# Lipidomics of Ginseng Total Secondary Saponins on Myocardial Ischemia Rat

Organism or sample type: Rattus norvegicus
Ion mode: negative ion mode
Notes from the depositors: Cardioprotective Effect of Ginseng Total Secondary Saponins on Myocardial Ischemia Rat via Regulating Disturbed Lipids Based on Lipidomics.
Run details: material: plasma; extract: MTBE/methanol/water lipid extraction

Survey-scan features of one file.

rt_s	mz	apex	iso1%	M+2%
216	837.592	2.2e3	-	-
224	429.196	2.6e3	-	-
293	724.506	2.0e3	-	-
302	949.671	1.6e3	-	-
329	949.673	1.7e3	-	-
338	453.285	2.3e3	-	-
342	740.493	4.2e3	-	-
342	713.474	1.8e3	-	-
373	949.674	2.0e3	-	-
396	713.474	1.8e3	-	-
404	741.496	1.8e3	-	-
438	606.303	6.8e3	-	-
438	555.306	2.6e3	-	-
446	830.503	4.1e3	-	-
446	989.676	3.3e3	-	-
446	855.584	2.0e3	-	-
446	564.254	9.5e2	-	-
447	554.303	3.8e3	-	-
447	854.502	3.2e3	65	-
449	649.309	1.3e3	-	-
450	540.322	1.3e3	-	-
451	854.582	6.6e3	-	-
451	1069.650	3.9e3	56	-
451	1045.651	2.9e3	-	-
455	904.576	2.0e3	-	-
456	565.326	6.7e3	-	-
456	600.390	5.3e3	-	-
456	629.321	3.0e3	-	-
456	564.309	2.7e3	-	-
456	828.571	1.5e3	-	-
456	565.356	1.1e3	-	-
457	602.302	2.9e3	-	-
457	700.307	2.8e3	-	-
458	1151.655	4.5e3	63	-
458	552.310	4.3e3	-	-
458	588.199	1.2e3	73	-
459	588.270	2.8e3	-	-
459	588.242	2.0e3	-	-
459	724.307	1.9e3	-	-
459	588.456	1.8e3	-	-
459	588.217	1.6e3	-	-
459	589.307	1.4e3	-	-
459	588.499	1.3e3	-	-
459	589.384	1.3e3	-	-
459	589.409	9.7e2	-	-
459	588.060	7.7e2	-	-
460	1097.636	3.9e3	-	-
460	694.289	3.1e3	-	-
460	588.133	1.6e3	-	-
461	524.279	3.2e3	-	-
461	1124.657	1.8e3	-	-
461	588.006	9.6e2	-	-
462	1175.655	3.8e3	83	-
462	580.299	2.7e3	-	-
462	725.510	2.5e3	-	-
462	718.289	2.4e3	-	-
462	608.357	2.2e3	-	-
463	672.292	2.0e3	-	-
463	838.595	2.0e3	-	-
463	632.357	2.0e3	-	-
463	588.081	1.1e3	-	-
465	476.279	6.7e3	-	-
465	540.318	5.7e3	-	-
465	1043.614	3.5e3	-	-
465	792.494	2.9e3	-	-
467	971.614	3.8e3	-	-
467	1127.654	1.9e3	-	-
467	855.584	1.9e3	-	-
467	1073.638	1.7e3	-	-
468	716.475	4.8e3	-	-
469	540.275	1.9e3	-	-
470	552.331	6.4e3	27	-
471	904.576	2.4e3	-	-
472	541.323	3.0e3	-	-
472	671.292	2.0e3	-	-
472	952.571	2.0e3	-	-
472	541.300	9.8e2	-	-
474	540.525	1.0e3	-	-
475	791.491	5.2e3	-	-
475	554.325	1.6e3	-	-
476	676.306	4.2e3	-	-
476	598.290	3.7e3	-	-
476	627.409	3.5e3	-	-
476	550.352	2.7e3	-	-
479	531.305	3.4e3	-	-
479	592.292	2.5e3	-	-
481	540.447	2.1e3	-	-
481	608.307	1.9e3	-	-
481	1035.944	1.5e3	-	-
482	540.290	6.5e3	19	-
482	540.373	5.8e3	-	-
482	1035.587	5.2e3	72	-
482	540.261	3.5e3	-	-
482	540.238	3.0e3	-	-
482	540.436	2.2e3	-	-
482	1027.632	2.0e3	-	-
482	540.160	1.7e3	103	-
482	540.089	1.5e3	-	-
482	539.989	1.2e3	97	-
483	540.394	3.6e3	26	-
